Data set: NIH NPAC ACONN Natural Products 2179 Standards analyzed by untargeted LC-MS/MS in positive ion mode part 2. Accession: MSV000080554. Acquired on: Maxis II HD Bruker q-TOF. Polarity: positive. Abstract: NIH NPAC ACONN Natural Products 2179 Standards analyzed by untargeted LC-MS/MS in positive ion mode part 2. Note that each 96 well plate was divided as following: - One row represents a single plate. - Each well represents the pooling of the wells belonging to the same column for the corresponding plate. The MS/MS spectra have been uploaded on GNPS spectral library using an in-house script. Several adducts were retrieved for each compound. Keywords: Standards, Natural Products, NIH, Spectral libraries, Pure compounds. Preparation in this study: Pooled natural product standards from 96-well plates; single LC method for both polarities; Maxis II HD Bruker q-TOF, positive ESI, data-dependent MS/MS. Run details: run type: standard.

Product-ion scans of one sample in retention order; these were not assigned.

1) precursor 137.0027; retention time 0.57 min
strong (>30%): 77.9876 86.9929 95.0090 95.9985 104.0147
medium (5-30%): 72.9856 86.0027 87.9328 87.9986 96.0489 97.0031 105.0078 116.0059 125.0122

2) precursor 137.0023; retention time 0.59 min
strong (>30%): 86.9940 95.0093 95.9989
medium (5-30%): 76.9966 77.9875 97.0029 99.0043 102.9527 104.0140 116.0059 118.9493 125.0129
weak (<5%): 76.9727 88.9606

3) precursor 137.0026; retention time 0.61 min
strong (>30%): 77.9879 86.9922 95.0099 95.9984
medium (5-30%): 76.9983 78.0142 86.0040 97.0043 104.0148 116.0059 118.9499
weak (<5%): 78.9755 90.9466 100.0019

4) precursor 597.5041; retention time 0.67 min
strong (>30%): 528.4999
medium (5-30%): 152.9466 170.9598 188.9694 247.9313 433.4782 451.4962 498.5028 507.5074 519.4933 520.5003 529.0045 537.5081 545.4935

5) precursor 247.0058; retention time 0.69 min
strong (>30%): 143.0125 153.8936 159.0066 168.9187 168.9905 171.9056 186.9285 187.0031
medium (5-30%): 90.9032 125.0007 140.9954 143.9844 189.9192 204.9435

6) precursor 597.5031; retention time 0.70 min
strong (>30%): 519.4934 528.4914
medium (5-30%): 136.9748 152.9488 154.9863 173.0019 442.5091 451.9926 472.4866 507.5023 519.9940 528.9995 545.4881 565.9686

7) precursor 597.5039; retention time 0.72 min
strong (>30%): 528.4969
medium (5-30%): 136.9761 152.9494 154.9865 170.9586 247.9351 373.3194 395.4877 451.4994 451.9969 519.4997 528.9999 545.4818 565.9626

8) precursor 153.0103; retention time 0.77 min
strong (>30%): 78.9975 97.0086 141.0166
medium (5-30%): 79.0198 90.9771 101.0143 108.9912 109.0101 110.0197 115.0179 118.0159 123.0062 127.0008 140.9842

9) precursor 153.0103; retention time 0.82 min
strong (>30%): 78.9963 97.0079 101.0132 118.0180 123.0078 140.9819 141.0173
medium (5-30%): 104.9980 108.9908 109.0132 120.9924 122.9677 123.9791 139.0000

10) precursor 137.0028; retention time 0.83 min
strong (>30%): 86.0035 86.9937 95.0092 95.9992 104.0141
medium (5-30%): 77.9875 78.0057 86.0257 87.9278 99.0073 102.9527 109.9886 116.0070 118.9480

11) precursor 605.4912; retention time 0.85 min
strong (>30%): 152.9481 170.9581 545.4906
medium (5-30%): 137.9230 155.9345 173.9447 188.9671 247.9359 321.9302 545.9884 546.4900 565.9639 566.4878 575.4882

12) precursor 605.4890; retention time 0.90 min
strong (>30%): 152.9477 170.9570 545.4896 575.4905
medium (5-30%): 137.9232 155.9326 171.9609 188.9671 247.9304 536.4908 545.9883 565.9709 566.4871 575.9878

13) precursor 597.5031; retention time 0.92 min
strong (>30%): 152.9483 528.4966
medium (5-30%): 136.9746 170.9563 247.9332 404.4858 451.4949 507.4825 516.5043 519.4812 529.4996 537.4969 545.4941 565.9755

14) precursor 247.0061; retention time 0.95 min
strong (>30%): 143.9827 159.0083 168.9183 168.9908 171.9051 186.9285 187.0028
medium (5-30%): 90.9046 125.0011 125.9691 140.9964 143.0113 153.8933 157.0122

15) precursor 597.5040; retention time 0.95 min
strong (>30%): 519.4958 528.4977
medium (5-30%): 136.9771 150.9683 154.9886 170.9571 342.9290 451.5008 453.9552 528.9993 537.4933 545.4810 545.9648 565.9758

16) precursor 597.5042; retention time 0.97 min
strong (>30%): 519.4969 528.4999
medium (5-30%): 154.9872 168.9808 170.9570 175.9893 451.9713 498.5007 507.5097 530.5252 536.4872 537.5048 545.4930 565.9713

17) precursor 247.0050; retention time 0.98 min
strong (>30%): 143.0129 143.9848 153.8938 159.0071 168.9177 171.9054 186.9292 187.0025
medium (5-30%): 90.9038 108.9114 125.0019 140.9981 168.9919 189.9144

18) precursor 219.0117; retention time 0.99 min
strong (>30%): 143.9851 159.0072
medium (5-30%): 80.9926 89.9996 140.9961 158.9578 201.0025
weak (<5%): 78.9934 88.9920 99.0037 141.9893 142.9752 177.0147 219.0141

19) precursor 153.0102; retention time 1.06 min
strong (>30%): 78.9970 97.0071 101.0142 104.9952 118.0139 140.9796
medium (5-30%): 79.0226 106.9739 108.9901 109.0125 110.0213 123.0064 132.0143 141.0193

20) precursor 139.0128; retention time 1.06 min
strong (>30%): 78.9950 97.0084
medium (5-30%): 79.0203 80.9968 88.9941 96.0030 97.9959 100.9979 105.9666 107.0438 108.9151 109.0094 111.9930 122.9690

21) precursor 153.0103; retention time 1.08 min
strong (>30%): 78.9966 97.0080 141.9897
medium (5-30%): 79.0187 101.0141 104.9939 108.9912 110.0173 118.0184 122.9655 123.0087 139.0072 140.9797 141.0196

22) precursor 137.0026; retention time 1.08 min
strong (>30%): 77.9879 86.9931 95.0093 95.9993 104.0147
medium (5-30%): 78.0113 86.0025 87.0834 97.0028 98.9835 99.0068 105.0157 116.0076 119.9188

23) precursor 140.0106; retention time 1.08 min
strong (>30%): 90.9920 96.9536 97.0065 101.9975 104.9612 106.0144 107.9533 108.9933 121.0627 121.9994 124.9658 125.9721
medium (5-30%): 120.9857 133.0010

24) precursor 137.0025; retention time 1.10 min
strong (>30%): 86.9934 95.0084 95.9989 104.0141
medium (5-30%): 72.9359 76.9963 77.9882 86.0033 87.9280 90.9799 97.0064 106.9942 108.0107 116.0066

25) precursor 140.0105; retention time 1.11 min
strong (>30%): 78.9972 80.9936 97.0074 99.0045
medium (5-30%): 86.9843 88.9926 101.0053 101.9981 108.9757 110.0100 120.9907 124.9679 125.9522 127.9544

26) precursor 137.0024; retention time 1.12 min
strong (>30%): 86.9929 95.0089 95.9999 104.0142
medium (5-30%): 86.0029 116.0057
weak (<5%): 77.9891 97.0037 99.0072 101.0041 109.0038 120.0022 120.9899 125.0091

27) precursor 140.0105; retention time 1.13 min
strong (>30%): 78.9960 97.0082 99.0012
medium (5-30%): 80.9634 88.9930 96.9678 96.9839 101.9911 105.9655 110.0113 117.0176 119.0162 120.9858 124.9629

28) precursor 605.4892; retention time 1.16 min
strong (>30%): 152.9475 170.9576 545.4892
medium (5-30%): 137.9238 155.9348 168.9627 188.9699 321.9351 489.4833 536.4824 545.9984 566.9593 575.4937 575.9910

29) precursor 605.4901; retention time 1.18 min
strong (>30%): 152.9479 155.9331 170.9579 545.4921
medium (5-30%): 137.9263 173.9437 188.9687 247.9364 321.9398 489.4769 536.4915 545.9926 565.9625 575.4962

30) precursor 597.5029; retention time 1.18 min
strong (>30%): 528.4973
medium (5-30%): 154.9836 172.9977 405.0079 433.9405 442.4889 451.4961 498.4918 507.5065 519.4952 528.9677 528.9992 537.4969 545.9562

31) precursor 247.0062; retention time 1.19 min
strong (>30%): 125.0004 143.0124 143.9838 159.0079 168.9182 171.9057 186.9270 187.0024
medium (5-30%): 90.9025 125.9719 140.9972 153.8940 168.9921 189.9147

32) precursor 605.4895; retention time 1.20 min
strong (>30%): 152.9470 170.9576 545.4883
medium (5-30%): 123.9925 135.9329 137.9204 155.9346 171.9607 188.9711 247.9342 536.4764 545.9893 546.4916 575.4950

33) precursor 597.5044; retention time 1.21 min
strong (>30%): 507.4972 519.4858 528.4929
medium (5-30%): 154.9875 170.9595 208.9637 247.9349 451.4998 528.9900 529.5009 537.4972 538.0022 565.9706 566.9500

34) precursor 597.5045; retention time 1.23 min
strong (>30%): 528.4983
medium (5-30%): 154.9857 170.9566 247.9312 386.4740 451.4931 472.4945 498.4909 507.4982 519.4915 528.9948 537.4959 545.9628 565.9550

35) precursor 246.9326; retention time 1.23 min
strong (>30%): 143.0105 143.9852 159.0079 171.9045 186.9277 187.0031
medium (5-30%): 90.9026 108.9164 109.9774 125.0043 153.8935 168.9184 168.9927 189.9159

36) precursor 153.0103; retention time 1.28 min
strong (>30%): 97.0077 141.0191
medium (5-30%): 74.9280 78.9941 79.0205 88.9917 104.9953 108.9580 109.0123 118.0163 122.9687 123.0117 140.9793 141.9855

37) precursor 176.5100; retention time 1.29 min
strong (>30%): 95.0093 104.0148 116.0062
medium (5-30%): 76.9979 86.0029 86.9936 96.0012 125.0111 146.0078
weak (<5%): 77.9886 97.0041 105.0136 107.0002 118.0020

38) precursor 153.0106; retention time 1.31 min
strong (>30%): 78.9969 97.0078 101.0140 110.0209 139.0042 141.0189
medium (5-30%): 79.0178 90.9814 104.9956 109.0136 122.9686 123.0080 140.9804 150.9619

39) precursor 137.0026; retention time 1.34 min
strong (>30%): 86.9925 95.0092 96.0003 104.0130
medium (5-30%): 73.9853 77.9826 86.0052 97.0069 102.9572 113.1290 116.0068 116.9947 120.9650 125.0093

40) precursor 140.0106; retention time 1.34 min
strong (>30%): 97.0072 99.0015 110.0095 119.0008
medium (5-30%): 78.9961 86.9757 89.9910 90.9898 108.9707 122.9671 124.9649 125.0038 125.9760 131.9937

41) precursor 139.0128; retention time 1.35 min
strong (>30%): 97.0080
medium (5-30%): 78.9958 87.9924 88.9938 100.0099 101.0016 104.0159 104.9590 118.0159 120.9915 122.9699
weak (<5%): 95.9708 106.9773 127.9791

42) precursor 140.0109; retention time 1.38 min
strong (>30%): 97.0063 99.0031
medium (5-30%): 78.9874 79.0199 80.9892 106.9556 108.9898 110.9883 118.9970 122.9714 124.9677

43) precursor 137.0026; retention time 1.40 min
strong (>30%): 86.9923 95.0100 95.9985 104.0138
medium (5-30%): 77.9864 78.9882 83.8951 86.0050 87.9280 88.0007 97.0039 107.0043 116.0061 125.0085

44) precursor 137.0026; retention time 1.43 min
strong (>30%): 86.9928 95.0098 95.9985 97.0070 104.0146
medium (5-30%): 77.9891 86.0019 86.8866 87.9271 87.9975 99.0052 108.0013 116.0037 125.0118

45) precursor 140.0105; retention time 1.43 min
strong (>30%): 78.9968 97.0081 99.0017 101.0074 124.9655
medium (5-30%): 80.9867 87.0131 88.9914 109.9450 110.0062 120.9834 122.9521 125.9742 137.9522

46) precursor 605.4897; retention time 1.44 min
strong (>30%): 152.9472 170.9586 545.4899
medium (5-30%): 168.9614 171.9647 172.9537 188.9691 247.9338 321.9287 536.4916 545.9917 546.4942 565.9642 575.4960

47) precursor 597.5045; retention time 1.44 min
strong (>30%): 528.4977
medium (5-30%): 152.9467 168.9635 247.9361 372.6920 472.4903 499.0026 507.4935 519.4935 520.5005 529.0020 545.4886 545.9236 565.9531

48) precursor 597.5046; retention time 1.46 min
strong (>30%): 519.4916 528.4955
medium (5-30%): 136.9726 152.9496 154.9839 170.9573 395.4837 451.4887 498.4999 507.5064 528.9975 537.5048 545.9688 565.9630

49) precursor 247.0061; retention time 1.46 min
strong (>30%): 140.9951 143.0116 159.0071 168.9942 171.9054 186.9288 187.0023
medium (5-30%): 90.9027 125.0033 143.9824 153.8943 168.9192 169.0870 189.9168

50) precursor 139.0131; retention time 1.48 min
strong (>30%): 97.0073
medium (5-30%): 78.9966 88.9921 99.0035 104.9599 105.9684 108.9922 109.0105 118.0165 120.9936 122.9699 123.9795
weak (<5%): 86.9938 104.9975

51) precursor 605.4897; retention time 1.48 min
strong (>30%): 152.9483 170.9585 545.4905
medium (5-30%): 123.9957 137.9252 155.9363 168.9622 173.9455 188.9696 247.9309 545.9904 546.4991 566.4915 575.4865

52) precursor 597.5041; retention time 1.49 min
strong (>30%): 519.4918 528.5020
medium (5-30%): 152.9484 319.9430 321.9271 395.4848 442.4887 498.4924 519.9910 529.0034 537.5032 546.4990 565.9545 566.9537

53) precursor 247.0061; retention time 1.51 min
strong (>30%): 143.0136 153.8946 159.0057 168.9200 168.9931 171.9039 186.9282 187.0024
medium (5-30%): 90.9027 125.0017 140.9965 143.9841 189.9171 204.9398

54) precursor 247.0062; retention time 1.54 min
strong (>30%): 143.0140 143.9852 159.0076 168.9169 168.9914 171.9052 186.9287 187.0013
medium (5-30%): 90.9046 108.9136 125.0012 140.9957 153.8940 189.9163

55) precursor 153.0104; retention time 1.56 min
strong (>30%): 97.0079 101.0151 123.0098 141.0152
medium (5-30%): 78.9971 79.0203 104.9954 108.9911 109.0120 110.0094 118.0169 125.9566 140.9801 141.9906

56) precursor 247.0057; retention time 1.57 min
strong (>30%): 143.0128 159.0069 168.9178 168.9927 171.9053 186.9291 187.0020
medium (5-30%): 90.9034 125.0026 140.9977 143.9846 153.8949 173.9033 204.9359

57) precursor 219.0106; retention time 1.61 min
strong (>30%): 143.9839 158.9559 159.0070
medium (5-30%): 90.9481 92.9782 99.0030 125.9723 134.9560 140.9957 143.9306 168.9603 176.9761 200.9992 219.0082

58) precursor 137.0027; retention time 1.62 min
strong (>30%): 86.9918 95.0091 95.9993 104.0143
medium (5-30%): 76.9979 77.9856 78.0136 78.9877 86.0038 86.1216 97.0049 116.0073 125.0124 134.9781

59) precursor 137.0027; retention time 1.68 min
strong (>30%): 86.9921 95.0085 95.9983 104.0148
medium (5-30%): 76.9981 77.9861 78.0980 78.9928 86.0020 87.9305 90.0046 113.0207 116.0049 125.0135

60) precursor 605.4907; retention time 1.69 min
strong (>30%): 152.9479 170.9588 545.4942
medium (5-30%): 153.9425 155.9348 168.9628 188.9688 236.9594 536.4814 545.9949 565.9721 566.4943 575.4907 576.0026

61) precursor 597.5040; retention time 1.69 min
strong (>30%): 528.4987
medium (5-30%): 136.9760 247.9335 321.9340 395.4876 451.4934 452.0168 472.4878 498.4948 519.4913 519.9933 529.0023 529.4893 537.5026

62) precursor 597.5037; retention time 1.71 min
strong (>30%): 528.4980
medium (5-30%): 136.9743 155.9795 259.0632 301.0828 395.4805 451.4932 453.9444 472.4969 519.4921 528.4260 528.9979 545.9604 565.9687

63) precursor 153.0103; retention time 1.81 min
strong (>30%): 97.0074 101.0143 140.9811
medium (5-30%): 78.9944 88.9904 104.9955 108.9870 109.0110 110.0194 118.0170 122.9703 123.0084 138.9986 141.0163

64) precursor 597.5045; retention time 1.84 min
strong (>30%): 528.4986
medium (5-30%): 154.9890 170.9577 172.9930 186.9906 498.5073 507.4994 519.4974 529.0027 537.5106 540.0071 565.9567
weak (<5%): 175.9854 247.9290

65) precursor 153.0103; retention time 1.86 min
strong (>30%): 78.9967 88.9929 97.0075 101.0138 110.0205 123.0123 140.9810 141.0173
medium (5-30%): 79.0196 109.0108 118.0174 119.9581 123.9781 141.9887

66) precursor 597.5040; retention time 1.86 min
strong (>30%): 519.4937 528.4968
medium (5-30%): 95.0093 154.9848 172.9962 245.9400 250.9129 321.9303 498.4944 507.5048 529.0036 537.5038 545.9595 565.9690

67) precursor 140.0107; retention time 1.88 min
strong (>30%): 78.9960 80.9937 97.0080 99.0040 124.9635
medium (5-30%): 79.0208 88.9944 96.9805 110.0099 115.0124 123.9897 125.9647 126.9790 127.9513

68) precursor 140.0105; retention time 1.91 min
strong (>30%): 97.0069 110.0094
medium (5-30%): 78.9960 79.0208 99.0049 104.9600 109.9394 113.0191 118.9954 119.0153 122.9702 122.9840 124.9647 127.9741

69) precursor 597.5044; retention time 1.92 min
strong (>30%): 519.4901 528.5001 528.9996
medium (5-30%): 95.0094 152.9482 172.9938 451.4942 498.4929 507.4904 529.4973 537.4824 537.5126 545.9564 565.9585

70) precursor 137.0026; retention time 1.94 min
strong (>30%): 86.0029 86.9930 95.0097 95.9987 104.0147
medium (5-30%): 76.9984 77.9870 78.9929 87.9985 97.0030 116.0063 125.0117
weak (<5%): 101.9970 110.0080

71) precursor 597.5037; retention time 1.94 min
strong (>30%): 528.4973 528.9968
medium (5-30%): 136.9771 154.9868 170.9580 172.9972 451.4926 498.4981 507.5074 519.4908 529.4965 537.4982 545.9490 565.9687

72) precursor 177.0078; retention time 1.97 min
strong (>30%): 95.0096 104.0146
medium (5-30%): 86.0035 86.9969 96.0074 97.0019 105.0134 108.9954 116.0065 117.0055 118.0014 125.0120 126.0098 147.0069

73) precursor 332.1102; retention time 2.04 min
strong (>30%): 119.0615 129.0270 165.0530 192.0619 201.0617 211.0401 221.0215 228.0661 229.0526
medium (5-30%): 105.0321 120.0438 142.0343 194.9256 244.0321

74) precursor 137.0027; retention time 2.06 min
strong (>30%): 77.9880 86.9941 95.0092 95.9983
medium (5-30%): 70.9573 86.0040 87.9265 102.9516 104.0146 125.0099
weak (<5%): 86.9709 105.0054 107.9838 116.0072

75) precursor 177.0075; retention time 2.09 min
strong (>30%): 95.0095 104.0148
medium (5-30%): 77.9867 86.0032 86.9940 96.0063 97.0058 105.0114 108.9930 116.0061 117.0041 118.0003 125.0113 126.0089

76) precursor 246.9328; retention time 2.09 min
strong (>30%): 143.0123 143.9829 153.8933 159.0075 168.9182 171.9060 186.9284 187.0013
medium (5-30%): 90.9039 108.9125 125.0012 140.9981 168.9922 189.9164

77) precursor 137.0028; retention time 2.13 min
strong (>30%): 86.9931 95.0100 95.9994 104.0140
medium (5-30%): 76.9987 77.9878 86.0032 96.9993 105.0093 106.9986 125.0129
weak (<5%): 87.9317 87.9970 99.0040

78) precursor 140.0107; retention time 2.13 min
strong (>30%): 97.0068 99.0054
medium (5-30%): 78.9937 88.9941 98.0022 102.0008 103.0030 110.0115 117.0168 119.9912 123.9501 124.9668 125.9771 127.9464

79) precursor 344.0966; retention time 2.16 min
strong (>30%): 79.0231 197.0141 204.9528 206.9528 217.0551 228.0337 286.0550 300.0256 312.0298 315.0562 317.0716 332.0493 338.0510 340.0598

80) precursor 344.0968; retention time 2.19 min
strong (>30%): 144.9487 182.0468 187.0527 203.0027 204.9511 217.0554 228.0334 289.0428 302.0547 303.0465 327.0565 330.0747 331.0466 332.0624

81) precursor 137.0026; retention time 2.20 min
strong (>30%): 86.0036 86.9934 95.0102 95.9994 104.0155
medium (5-30%): 77.9882 86.1184 87.9964 99.0036 106.9988 116.0074 125.0114
weak (<5%): 79.0157 97.0061

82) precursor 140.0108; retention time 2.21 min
strong (>30%): 78.9968 97.0087 99.0045
medium (5-30%): 79.0173 80.9897 88.9927 90.9900 104.9580 106.9943 110.9655 122.0283 124.9627 125.9757 134.9590

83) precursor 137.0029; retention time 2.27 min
strong (>30%): 86.9931 95.0084 95.9993 104.0139
medium (5-30%): 76.9974 77.9885 86.0037 87.9273 94.9640 97.0036 102.9537 116.0061 120.9614 125.0128

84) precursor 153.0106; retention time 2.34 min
strong (>30%): 78.9971 97.0087 104.9932 109.0110 110.0185 123.0060 140.9794 141.0136 141.9855
medium (5-30%): 74.9293 139.0053 142.9894 143.9683 144.0010

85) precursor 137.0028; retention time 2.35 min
strong (>30%): 86.0034 86.9923 95.0094 95.9992 104.0134
medium (5-30%): 76.9990 77.9879 88.0003 99.0062 116.0032 118.0022 125.0116
weak (<5%): 94.9450 107.0020

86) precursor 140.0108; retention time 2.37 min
strong (>30%): 97.0088 99.0043 124.9636
medium (5-30%): 78.9969 94.9748 101.9980 105.0483 106.0125 108.0063 109.0010 113.0191 119.0153 120.0341 124.0094

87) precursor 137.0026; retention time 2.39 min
strong (>30%): 77.9881 86.0030 86.9924 95.0096 95.9983 104.0145
medium (5-30%): 74.9776 76.9985 102.9528 105.0034 108.0136 116.0066 125.0105 125.9991

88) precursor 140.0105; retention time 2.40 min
strong (>30%): 79.0178 80.9902 88.9900 92.9947 97.0075 99.0037 107.9700 108.9993 124.9650
medium (5-30%): 109.9801 115.0080 123.9753 127.9525 127.9683

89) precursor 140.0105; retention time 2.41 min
strong (>30%): 97.0073 99.0036
medium (5-30%): 76.9637 98.9891 106.0100 106.9598 108.0096 111.0005 118.9960 121.9809 122.9685 122.9835 124.9674 125.9723

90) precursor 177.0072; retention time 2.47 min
strong (>30%): 95.0099 96.0066 104.0140 116.0061
medium (5-30%): 77.9927 86.0041 86.9964 88.0003 97.0032 105.0123 117.0032 118.0010 125.0108 147.0071

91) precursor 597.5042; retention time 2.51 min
strong (>30%): 519.4923 528.4976
medium (5-30%): 153.9472 154.9875 172.9973 229.9245 247.9366 248.9134 321.9313 451.4881 520.4847 528.4548 529.0135 537.5015
